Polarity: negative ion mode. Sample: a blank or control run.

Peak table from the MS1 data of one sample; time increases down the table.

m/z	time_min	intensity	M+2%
208.035	16.07	9.0e4	-
125.002	16.07	7.9e4	-
216.999	16.07	5.3e4	-
168.040	16.07	5.0e4	-
79.955	16.07	4.1e4	-
147.029	16.07	3.9e4	-
184.060	16.07	3.4e4	-
172.096	16.13	4.0e4	-
159.001	16.13	3.9e4	-
165.996	16.13	2.7e4	-
116.958	16.17	1.0e5	-
165.054	16.17	3.9e4	-
150.054	16.17	3.7e4	-
199.036	16.17	2.9e4	-
136.008	16.20	1.3e5	-
149.987	16.20	8.3e4	-
112.014	16.20	4.3e4	-
204.016	16.23	5.5e4	-
238.036	16.23	5.0e4	-
88.047	16.23	4.6e4	-
172.014	16.23	4.0e4	-
154.049	16.23	3.9e4	-
208.038	16.23	3.4e4	-
166.024	16.23	3.1e4	-
95.984	16.27	5.1e4	-
133.086	16.27	4.4e4	-
297.152	16.27	4.3e4	-
177.988	16.27	3.2e4	-
136.056	16.27	2.5e4	-
139.974	16.30	1.2e5	-
138.939	16.30	6.9e4	-
71.012	16.30	4.4e4	-
116.042	16.30	4.0e4	-
97.039	16.30	3.2e4	-
149.023	16.30	2.8e4	-
181.027	16.34	5.0e4	-
76.969	16.34	4.8e4	-
279.232	16.34	3.7e4	-
120.019	16.37	5.8e4	-
350.868	16.37	5.4e4	-
233.021	16.37	4.1e4	-
168.101	16.37	4.0e4	-
126.018	16.37	3.0e4	-
196.934	16.41	5.6e4	-
197.030	16.41	5.3e4	-
172.105	16.41	4.9e4	-
142.022	16.41	4.3e4	-
158.943	16.41	4.0e4	-
100.987	16.41	3.6e4	-
295.021	16.41	3.1e4	-
186.932	16.44	4.9e4	-
257.238	16.44	4.0e4	-
208.015	16.48	5.9e4	-
155.070	16.48	4.3e4	-
124.993	16.51	7.7e4	-
210.032	16.51	7.2e4	-
115.050	16.51	4.9e4	-
249.015	16.51	4.6e4	-
249.148	16.51	4.1e4	-
308.026	16.51	3.7e4	-
277.183	16.58	5.5e4	-
160.060	16.58	5.1e4	-
99.044	16.58	4.8e4	-
220.146	16.58	4.1e4	-
136.050	16.62	1.1e5	-
132.055	16.62	7.9e4	-
163.060	16.62	5.9e4	-
215.020	16.62	5.7e4	-
152.045	16.62	5.6e4	-
183.011	16.62	4.9e4	-
126.018	16.62	4.8e4	-
182.930	16.62	4.7e4	-
173.044	16.62	4.2e4	-
180.988	16.62	4.2e4	-
183.138	16.62	3.4e4	-
124.002	16.65	4.5e4	-
83.993	16.65	4.2e4	-
103.997	16.68	5.6e4	-
71.012	16.68	4.0e4	-
116.042	16.68	3.9e4	-
180.957	16.71	8.4e4	-
330.893	16.71	4.4e4	-
222.028	16.71	3.8e4	-
152.993	16.71	3.8e4	-
156.102	16.71	3.6e4	-
225.024	16.71	3.4e4	-
136.009	16.75	6.3e4	-
125.003	16.75	6.2e4	-
239.128	16.75	5.1e4	-
196.046	16.79	4.1e4	-
155.070	16.79	4.1e4	-
155.045	16.79	4.0e4	-
116.981	16.79	3.6e4	-
110.071	16.82	4.8e4	-
216.004	16.82	3.7e4	-
299.042	16.82	3.2e4	-
114.935	16.85	5.7e4	-
186.157	16.85	4.2e4	-
170.959	16.85	4.2e4	-
110.006	16.85	3.6e4	-
76.969	16.89	4.7e4	-
160.075	16.89	3.5e4	-
294.910	16.89	2.8e4	-
201.112	16.92	4.5e4	-
77.013	16.92	4.3e4	-
252.027	16.92	4.2e4	-
263.031	16.92	4.1e4	-
261.149	16.92	3.3e4	-
149.009	16.96	5.5e4	-
88.047	16.96	3.4e4	-
116.933	16.96	2.6e4	-
177.091	17.03	5.5e4	-
154.049	17.03	5.1e4	-
192.004	17.03	3.4e4	-
184.060	17.03	2.9e4	-
130.058	17.03	2.7e4	-
222.914	17.06	8.1e4	-
184.960	17.06	4.5e4	-
314.885	17.06	4.0e4	-
124.993	17.09	5.9e4	-
294.178	17.09	2.7e4	-
181.023	17.13	3.6e4	-
97.039	17.13	3.5e4	-
126.008	17.13	3.1e4	-
227.164	17.17	4.3e4	-
183.030	17.17	4.1e4	-
216.004	17.17	3.9e4	-
128.966	17.17	3.5e4	-
301.030	17.17	2.8e4	-
149.988	17.20	5.3e4	-
115.050	17.20	4.3e4	-
339.037	17.20	4.1e4	-
225.024	17.20	3.8e4	-
279.026	17.20	3.7e4	-
124.002	17.20	3.7e4	-
187.060	17.23	3.7e4	-
167.008	17.27	5.1e4	-
120.019	17.27	4.4e4	-
178.024	17.30	4.7e4	-
155.045	17.30	4.2e4	-
322.031	17.30	3.7e4	-
241.047	17.30	3.4e4	-
216.999	17.30	2.7e4	-
181.027	17.34	4.1e4	-
200.956	17.34	4.0e4	-
237.090	17.34	3.8e4	-
111.044	17.34	3.7e4	-
324.037	17.34	3.3e4	-
172.014	17.34	2.7e4	-
199.036	17.34	2.6e4	-
125.003	17.37	7.6e4	-
183.012	17.37	4.0e4	-
111.007	17.37	3.9e4	-
305.032	17.37	3.3e4	-
141.054	17.37	3.0e4	-
88.987	17.37	2.7e4	-
168.065	17.37	2.6e4	-
136.008	17.41	1.1e5	-
208.035	17.41	7.3e4	-
79.955	17.41	3.9e4	-
277.030	17.41	3.5e4	-
288.026	17.41	3.4e4	-
177.988	17.41	3.3e4	-
234.157	17.41	3.2e4	-
167.117	17.44	3.2e4	-
310.876	17.44	2.7e4	-
107.049	17.48	5.3e4	-
92.020	17.48	2.5e4	-
168.040	17.51	4.1e4	-
143.033	17.55	1.2e5	-
124.993	17.55	5.9e4	-
222.028	17.55	4.5e4	-
87.027	17.55	4.0e4	-
297.152	17.55	3.2e4	-
124.994	17.58	3.8e4	-
156.907	17.62	1.1e5	-
174.917	17.62	4.7e4	-
134.984	17.62	4.5e4	-
210.112	17.62	3.1e4	-
243.999	17.65	4.7e4	-
168.102	17.65	3.4e4	-
136.019	17.68	9.0e4	-
160.908	17.68	5.0e4	-
312.010	17.68	4.0e4	-
251.024	17.68	3.5e4	-
182.930	17.68	3.5e4	-
181.024	17.68	2.9e4	-
158.907	17.72	3.1e4	-
111.055	17.72	2.2e4	-
208.035	17.75	5.6e4	-
122.035	17.75	3.9e4	-
116.981	17.75	3.7e4	-
129.018	17.75	3.5e4	-
124.050	17.75	3.4e4	-
97.039	17.75	2.7e4	-
208.097	17.75	2.3e4	-
165.054	17.79	3.8e4	-
158.943	17.79	3.0e4	-
96.959	17.82	5.3e4	-
321.046	17.82	3.7e4	-
